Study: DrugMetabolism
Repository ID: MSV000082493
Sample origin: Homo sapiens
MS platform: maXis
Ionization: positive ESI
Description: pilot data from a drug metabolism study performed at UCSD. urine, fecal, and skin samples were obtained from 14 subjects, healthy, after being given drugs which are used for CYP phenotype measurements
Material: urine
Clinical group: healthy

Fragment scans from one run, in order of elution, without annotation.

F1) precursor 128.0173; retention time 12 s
82.011 10
84.955 4
85.957 4
86.960 3
86.990 11
100.020 5
101.017 9
105.001 13
106.003 3
110.005 36
111.021 4
119.031 6
120.860 3
128.019 100

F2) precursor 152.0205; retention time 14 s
76.073 100
82.011 10
87.984 7
88.039 8
105.001 9
109.070 10
110.005 6
112.007 7
128.015 48
129.032 9
130.017 8
146.027 26
148.026 8
152.021 74

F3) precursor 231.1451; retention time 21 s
84.083 2
100.074 5
126.068 2
126.089 3
127.084 6
129.098 5
158.985 2
171.074 3
172.095 5
173.114 4
184.101 3
189.136 5
214.116 3
231.146 100

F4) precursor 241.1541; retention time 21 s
165.055 6
168.088 4
176.077 4
178.013 4
178.048 4
180.085 4
182.086 4
190.083 4
196.003 6
198.925 4
211.906 4
217.003 4
217.940 4
241.154 100

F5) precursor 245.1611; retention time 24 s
111.089 3
116.068 5
148.036 3
158.076 11
174.990 3
179.049 3
194.969 3
195.930 3
203.139 3
214.111 4
216.917 3
228.022 3
234.998 4
245.161 100

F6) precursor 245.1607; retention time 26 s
86.093 9
114.090 12
158.081 17
159.083 13
175.000 12
175.093 8
183.039 7
193.033 7
199.105 7
204.980 9
219.018 7
221.976 8
227.981 7
245.159 100

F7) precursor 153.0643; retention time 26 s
136.037 15
153.064 100

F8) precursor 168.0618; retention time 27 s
84.957 16
122.060 5
125.977 6
125.996 6
133.081 9
140.070 17
168.063 100

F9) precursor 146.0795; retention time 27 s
85.025 14
86.031 6
86.056 100
101.995 8
127.039 8
128.073 17
129.016 5
137.010 7
146.080 32

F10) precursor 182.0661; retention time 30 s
97.964 18
111.963 19
115.941 16
122.058 19
126.028 64
139.961 22
141.956 94
148.967 16
152.009 22
155.057 100
159.968 95
166.043 25
168.067 29
170.065 19

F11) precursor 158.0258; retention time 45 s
98.057 13
106.986 20
112.004 8
115.009 6
117.954 8
124.996 12
125.997 6
134.968 6
135.949 7
140.004 6
140.945 6
141.959 7
146.957 16
158.025 100

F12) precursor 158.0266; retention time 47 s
106.989 7
116.972 7
125.002 36
139.001 6
140.052 8
142.995 9
144.035 9
146.955 7
148.046 12
158.027 100

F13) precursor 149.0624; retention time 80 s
105.029 10
129.955 5
130.002 7
132.003 13
140.027 9
149.059 100

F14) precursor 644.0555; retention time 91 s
83.017 26
201.073 33
284.873 27
323.923 23
348.943 27
458.848 36
482.927 29
518.001 48
562.779 23
641.008 100
642.021 33

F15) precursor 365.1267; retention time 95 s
164.923 96
243.099 100
245.871 82
256.972 61
263.045 86
274.924 79
309.935 68

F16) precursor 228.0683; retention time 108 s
128.949 9
141.949 6
144.919 10
150.061 15
155.068 5
167.033 9
167.060 7
181.950 15
198.071 10
205.012 8
209.153 6
228.067 100

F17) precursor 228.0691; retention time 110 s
116.069 9
122.053 4
146.962 2
150.055 7
151.040 3
163.937 3
180.949 3
181.950 4
197.043 3
198.077 13
199.075 2
204.964 2
209.131 2
228.069 100

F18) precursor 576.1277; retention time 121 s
180.062 9
180.083 5
210.044 10
236.023 29
254.038 19
327.099 6
345.110 9
376.066 6
397.073 28
398.067 13
415.086 100
416.079 6
417.071 6
553.914 5

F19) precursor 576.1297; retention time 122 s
174.023 4
202.046 5
254.031 9
272.052 6
353.086 6
371.090 9
395.102 6
397.070 40
398.072 7
399.074 5
415.083 100
416.080 12
478.165 5
487.514 5

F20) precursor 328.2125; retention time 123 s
121.106 6
129.016 4
139.112 5
149.054 8
163.040 5
167.106 5
218.013 5
251.089 5
251.128 21
252.137 5
253.115 5
287.984 4
328.212 100

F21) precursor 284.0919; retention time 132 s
91.051 100
103.046 28
123.049 41
130.045 34
225.073 57
226.072 25
234.984 27
249.041 30
259.075 46
270.075 57
277.083 33
280.078 28
282.162 25
284.090 72

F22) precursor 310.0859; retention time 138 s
84.041 6
130.046 33
149.019 4
163.004 4
165.988 4
173.093 4
181.043 100
182.044 24
183.037 8
214.026 4
244.981 14
262.988 6
280.999 17
310.087 43

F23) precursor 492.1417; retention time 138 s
135.050 6
182.060 9
226.031 3
282.942 3
283.131 9
316.112 30
317.123 8
341.195 2
365.052 2
411.090 4
434.996 2
490.105 3
490.138 4
492.145 100

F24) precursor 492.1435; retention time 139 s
135.051 6
136.058 5
150.092 5
182.066 8
258.091 7
259.955 6
284.134 5
316.113 56
317.113 6
324.928 5
337.111 10
338.100 10
367.098 6
492.145 100

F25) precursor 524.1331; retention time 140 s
83.017 6
168.102 8
198.072 6
214.053 6
333.062 7
346.086 23
346.123 29
348.104 48
350.084 6
357.994 7
383.022 8
442.463 8
522.156 51
524.135 100

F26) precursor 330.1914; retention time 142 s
85.020 6
123.077 17
149.058 30
151.066 6
154.085 72
163.117 6
180.046 6
201.056 6
222.049 7
225.107 12
257.078 7
268.946 8
270.042 6
330.191 100

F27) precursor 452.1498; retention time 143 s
149.082 7
151.099 6
152.089 33
165.095 8
271.160 10
285.142 53
286.148 16
299.155 7
300.094 5
300.165 100
301.175 14
331.134 25
332.136 9
452.150 95

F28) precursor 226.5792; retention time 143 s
88.036 7
120.008 7
122.030 6
123.031 18
144.079 6
150.091 20
151.083 6
152.990 8
166.067 100
167.064 7
168.100 13
181.036 9
182.048 18
183.050 9

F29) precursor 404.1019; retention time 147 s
228.068 100
229.073 14
230.065 4
404.099 12

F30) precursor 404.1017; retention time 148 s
101.018 3
133.095 3
133.972 3
180.041 4
198.078 6
228.069 100
228.195 3
229.073 21
281.118 3
283.123 3
337.100 3
342.099 6

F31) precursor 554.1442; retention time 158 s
298.124 9
357.100 9
360.099 12
361.100 11
376.281 9
378.110 38
379.102 9
409.966 10
436.999 9
450.519 9
451.034 10
495.056 13
499.038 13
554.150 100

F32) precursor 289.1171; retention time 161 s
120.043 7
121.062 9
134.037 6
136.005 7
199.046 8
201.097 10
205.142 7
217.119 8
229.923 7
257.953 6
271.111 8
283.090 7
287.143 7
289.114 100

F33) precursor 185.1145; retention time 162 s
93.066 8
121.099 7
137.960 10
142.920 6
143.001 6
163.115 12
163.940 7
167.104 10
167.981 7
170.062 6
174.973 10
179.977 7
181.950 12
185.114 100

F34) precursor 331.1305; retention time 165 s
149.059 12
150.088 3
152.065 1
162.032 1
180.046 2
182.060 4
254.127 2
298.158 3
300.187 1
302.094 1
315.101 2
316.108 5
317.108 2
331.131 100

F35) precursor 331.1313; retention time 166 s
149.059 14
181.056 2
229.118 2
239.979 2
249.093 2
255.133 2
258.137 3
272.148 4
282.115 2
283.132 6
298.151 3
301.080 2
315.093 3
331.131 100

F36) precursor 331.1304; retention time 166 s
137.065 2
149.057 13
150.090 1
194.066 1
255.133 2
270.939 1
271.151 2
272.144 1
273.155 2
283.126 2
298.152 4
316.108 3
317.115 1
331.132 100

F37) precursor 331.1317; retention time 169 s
105.033 2
149.058 11
150.090 2
153.123 2
217.115 2
255.133 3
272.151 2
283.127 4
298.157 2
311.143 2
312.145 2
316.112 4
329.099 3
331.131 100

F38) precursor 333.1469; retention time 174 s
105.029 6
136.071 5
149.060 29
150.092 13
152.087 4
182.065 39
184.062 6
214.132 4
274.968 5
299.147 5
300.173 10
312.121 6
331.130 44
333.148 100

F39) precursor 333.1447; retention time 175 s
149.060 46
150.062 11
150.092 13
152.093 9
182.061 30
241.126 6
250.941 7
283.124 8
298.148 6
300.164 6
313.223 7
331.131 88
331.208 5
333.147 100

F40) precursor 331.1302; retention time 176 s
127.110 5
149.058 14
150.091 2
170.092 2
180.046 3
182.062 2
237.186 2
257.122 3
258.133 5
272.149 4
301.080 2
316.110 3
329.110 2
331.131 100

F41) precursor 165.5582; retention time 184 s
84.956 87
102.965 34
113.079 50
121.005 51
125.991 41
139.014 28
144.009 46
145.042 100
147.039 32
152.055 34
155.053 43

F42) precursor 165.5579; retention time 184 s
84.958 100
102.969 35
105.030 35
125.983 28
126.062 27
144.006 29
147.066 43
158.029 28
162.006 88

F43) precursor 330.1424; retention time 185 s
149.056 28
149.080 7
164.023 7
213.087 8
248.058 29
261.025 6
262.078 10
289.083 11
290.087 9
294.137 31
295.146 100
296.144 14
302.097 8
314.089 7

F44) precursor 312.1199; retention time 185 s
81.028 4
85.025 9
147.069 4
149.058 25
150.099 6
152.100 7
236.109 4
251.135 5
253.143 20
270.090 4
277.236 5
294.897 5
310.206 22
312.120 100

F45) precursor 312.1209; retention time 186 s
85.025 15
121.103 10
123.119 5
144.102 7
149.056 42
149.096 7
214.956 5
277.157 8
281.225 6
283.098 5
283.135 6
310.166 9
310.201 90
312.120 100

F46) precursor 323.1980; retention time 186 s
75.097 6
83.082 6
84.949 7
130.063 6
213.129 15
227.141 10
231.955 7
233.000 5
271.212 7
287.217 6
288.226 8
300.990 5
303.155 5
323.196 100

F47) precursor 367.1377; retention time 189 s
168.077 5
181.008 10
183.929 6
185.011 5
191.101 15
192.111 5
197.128 5
199.020 54
257.032 6
275.011 5
280.976 5
300.952 5
365.136 100
367.134 60

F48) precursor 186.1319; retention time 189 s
93.036 15
116.003 6
125.958 5
127.091 15
128.090 7
130.951 6
145.106 18
151.077 7
163.002 15
163.113 100
181.125 33
182.131 5
182.951 8
186.130 21

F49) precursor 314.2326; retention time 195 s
85.027 7
144.101 4
149.058 66
150.063 8
153.126 10
213.001 4
255.026 5
255.162 6
257.994 3
259.215 3
271.986 3
275.014 3
312.210 3
314.235 100

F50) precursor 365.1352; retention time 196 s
99.080 7
154.946 5
171.117 7
243.095 11
246.895 5
248.973 7
259.075 5
280.946 6
305.056 5
307.219 9
309.058 5
310.994 5
346.150 9
365.136 100

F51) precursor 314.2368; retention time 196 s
85.026 19
149.058 100
150.062 11
153.124 10
171.097 10
177.035 11
215.180 9
227.124 9
253.145 22
255.159 17
256.109 10
312.179 9
312.217 35
314.234 89

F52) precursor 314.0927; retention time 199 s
77.002 4
80.944 4
85.025 7
149.058 86
151.075 5
153.132 4
166.037 4
185.111 4
205.135 4
211.993 5
229.032 4
261.152 6
312.271 4
314.096 100

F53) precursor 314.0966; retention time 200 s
149.059 95
149.108 7
150.059 8
157.045 7
232.910 7
241.008 9
255.113 11
255.161 27
275.017 8
281.237 8
291.016 14
303.075 9
305.155 10
314.096 100

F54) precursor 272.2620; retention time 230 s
79.051 16
117.994 21
168.104 17
182.987 18
185.017 12
195.129 12
198.852 13
219.973 16
254.242 100
255.248 12

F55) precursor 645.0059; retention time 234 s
143.978 45
223.050 53
257.000 40
380.868 76
399.166 38
418.898 41
419.969 43
458.979 53
500.936 43
525.130 55
559.753 40
584.083 41
623.042 53
645.004 100

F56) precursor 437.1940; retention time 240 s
246.906 7
263.878 6
274.916 5
275.087 6
299.995 5
338.017 6
338.835 6
394.015 10
398.180 6
415.822 6
418.901 5
419.131 5
435.211 5
437.194 100

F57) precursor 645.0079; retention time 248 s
105.028 29
324.176 45
325.915 20
418.911 27
434.085 39
489.049 18
516.842 39
546.797 24
552.486 22
554.869 20
557.961 20
598.934 19
625.362 24
645.011 100

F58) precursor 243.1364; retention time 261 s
103.030 4
225.067 11
226.190 5
229.161 8
243.134 100

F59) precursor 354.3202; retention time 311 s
113.076 10
149.093 8
177.134 9
233.073 10
295.282 15
296.291 10
310.304 13
313.296 23
331.305 100
332.307 23
333.301 10
349.309 10
352.732 9
354.316 51

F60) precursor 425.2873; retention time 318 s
125.053 10
173.972 7
191.039 6
252.131 5
307.876 7
317.853 9
381.973 6
425.292 100

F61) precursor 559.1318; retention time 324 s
224.025 4
269.982 4
285.005 3
337.057 3
356.076 7
357.061 5
357.984 4
358.070 5
361.024 4
371.119 4
372.101 5
373.094 6
557.295 4
559.131 100

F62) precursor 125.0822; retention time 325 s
115.962 66
125.084 100

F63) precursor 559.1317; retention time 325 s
223.066 2
224.064 2
225.056 2
226.058 1
282.059 1
299.059 2
355.069 2
359.064 1
371.103 3
372.103 4
373.098 6
374.103 5
375.096 2
559.131 100

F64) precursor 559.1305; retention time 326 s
223.057 3
224.067 3
227.048 3
285.046 2
301.049 3
338.125 2
355.074 2
356.069 3
371.088 2
371.122 2
373.107 2
376.755 2
557.406 2
559.130 100

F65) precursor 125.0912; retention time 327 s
84.946 38
98.074 57
116.971 100

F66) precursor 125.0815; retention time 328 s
83.056 11
107.055 9
115.961 42
116.968 16
125.082 100

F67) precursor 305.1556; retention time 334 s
219.178 38
247.101 49
252.893 36
253.909 40
254.910 47
262.906 38
263.882 49
280.901 36
281.898 100
282.901 72
303.135 68
303.188 43

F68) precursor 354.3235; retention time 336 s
99.062 13
101.035 8
117.069 9
118.069 6
119.069 7
131.082 8
222.940 6
313.296 23
313.326 7
331.302 100
332.309 24
349.309 15
349.767 6
354.318 44

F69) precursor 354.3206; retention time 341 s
75.021 13
77.002 9
90.043 7
117.070 13
131.088 8
295.283 13
306.223 7
313.304 23
314.294 17
331.304 100
331.347 8
332.310 15
352.164 7
354.325 51

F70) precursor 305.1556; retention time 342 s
138.894 8
184.097 9
216.996 9
250.892 15
255.895 12
262.890 9
264.879 8
272.919 12
280.907 9
280.940 8
281.999 8
298.913 9
300.904 9
305.157 100

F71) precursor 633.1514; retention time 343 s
223.061 3
225.059 2
287.010 5
355.064 3
357.073 3
358.062 4
371.100 6
372.106 7
373.103 16
374.102 3
431.088 3
446.117 3
447.116 6
633.151 100

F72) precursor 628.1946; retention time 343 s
223.064 43
224.062 14
297.086 13
299.060 15
355.070 87
356.070 17
357.060 16
359.027 14
371.103 100
372.101 32
373.095 13
429.085 12
430.087 13
445.120 18

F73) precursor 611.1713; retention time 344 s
223.062 48
225.040 13
281.050 12
285.011 21
299.067 26
355.073 93
356.072 44
357.070 17
359.030 18
371.104 100
372.104 32
374.087 14
429.090 12
445.097 12

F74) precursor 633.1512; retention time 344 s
223.067 5
225.061 4
299.080 4
300.063 3
301.062 5
356.069 4
357.069 10
371.099 5
372.105 6
373.102 16
374.097 4
431.082 3
447.120 4
633.151 100

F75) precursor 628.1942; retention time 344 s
223.063 62
224.066 12
225.043 27
281.052 17
297.081 26
299.061 30
355.071 84
356.069 28
357.061 26
359.023 15
371.101 100
372.104 43
373.099 26
445.118 18

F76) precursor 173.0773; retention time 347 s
112.027 4
112.073 5
150.933 4
151.940 13
173.078 100

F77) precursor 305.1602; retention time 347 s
113.034 5
155.025 5
205.161 4
209.898 3
216.866 4
238.901 3
244.891 4
262.886 10
280.906 12
281.900 4
282.893 3
303.145 6
305.156 100

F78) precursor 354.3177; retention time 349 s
77.003 12
118.073 8
142.975 8
147.082 9
303.269 11
313.290 25
313.333 8
315.890 8
331.305 100
332.293 21
333.837 11
349.318 23
349.837 12
354.322 59

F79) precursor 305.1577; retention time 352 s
229.052 5
235.092 4
236.912 4
252.910 6
254.924 7
262.890 5
263.901 5
264.898 4
270.917 7
280.893 11
282.896 16
300.907 5
303.200 4
305.156 100

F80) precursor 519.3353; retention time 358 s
107.084 8
213.979 6
235.061 12
291.121 28
292.121 9
347.178 83
348.166 6
403.242 55
404.248 21
405.279 7
459.303 100
460.302 36
481.281 18
517.389 7

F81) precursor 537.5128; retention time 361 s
281.295 36
282.281 100
283.282 14
299.307 63
300.312 19
426.791 4
471.795 8
489.813 6

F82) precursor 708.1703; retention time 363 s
183.958 7
297.073 8
302.059 7
356.067 7
357.070 7
358.073 11
361.015 11
367.148 8
371.097 7
372.097 10
373.094 17
411.327 7
433.081 13
708.170 100

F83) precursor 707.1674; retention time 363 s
223.064 8
299.059 10
355.066 9
357.066 5
359.030 5
371.101 9
372.103 7
373.101 6
430.101 5
431.091 12
445.130 5
446.117 6
447.109 6
707.167 100

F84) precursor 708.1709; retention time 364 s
190.902 12
225.063 7
298.094 12
314.999 8
356.095 7
357.059 14
358.062 7
361.024 8
373.104 14
374.098 10
431.085 16
442.310 8
588.652 9
708.163 100

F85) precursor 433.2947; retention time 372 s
178.997 9
182.992 7
191.027 7
197.000 7
212.999 12
219.027 8
229.015 6
251.135 8
260.076 6
351.184 11
388.780 9
400.714 7
413.339 8
433.299 100

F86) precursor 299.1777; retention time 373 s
85.097 80
132.087 49
184.080 44
207.096 49
219.050 41
233.888 76
239.152 85
246.902 56
251.091 49
252.911 51
253.172 78
255.092 44
259.039 49
284.151 100

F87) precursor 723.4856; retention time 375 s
383.164 15
439.199 34
495.262 36
496.272 18
551.332 35
552.320 29
605.168 9
607.391 56
608.381 12
663.454 100
664.443 26
665.450 12
685.431 44
686.441 15

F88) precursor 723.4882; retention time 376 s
439.207 7
495.269 27
496.250 6
496.273 6
551.330 42
552.334 6
607.389 40
608.393 19
663.385 6
663.453 100
664.457 50
665.456 11
685.432 45
686.448 8

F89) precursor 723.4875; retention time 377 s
439.201 4
440.212 3
495.268 12
496.274 8
551.327 18
552.332 7
607.393 35
608.397 16
663.454 100
664.457 46
665.464 10
685.436 24
686.440 10

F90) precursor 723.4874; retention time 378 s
327.076 3
439.203 7
495.268 16
551.326 14
552.335 9
553.341 4
607.391 39
608.398 12
609.400 4
663.453 100
664.457 54
665.459 8
685.435 23
686.439 12

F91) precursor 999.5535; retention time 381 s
175.127 5
190.897 4
269.822 6
288.866 5
293.209 6
333.891 6
337.106 100
338.109 29
445.108 4
529.453 5
685.433 15
686.430 10
694.635 5
736.665 5
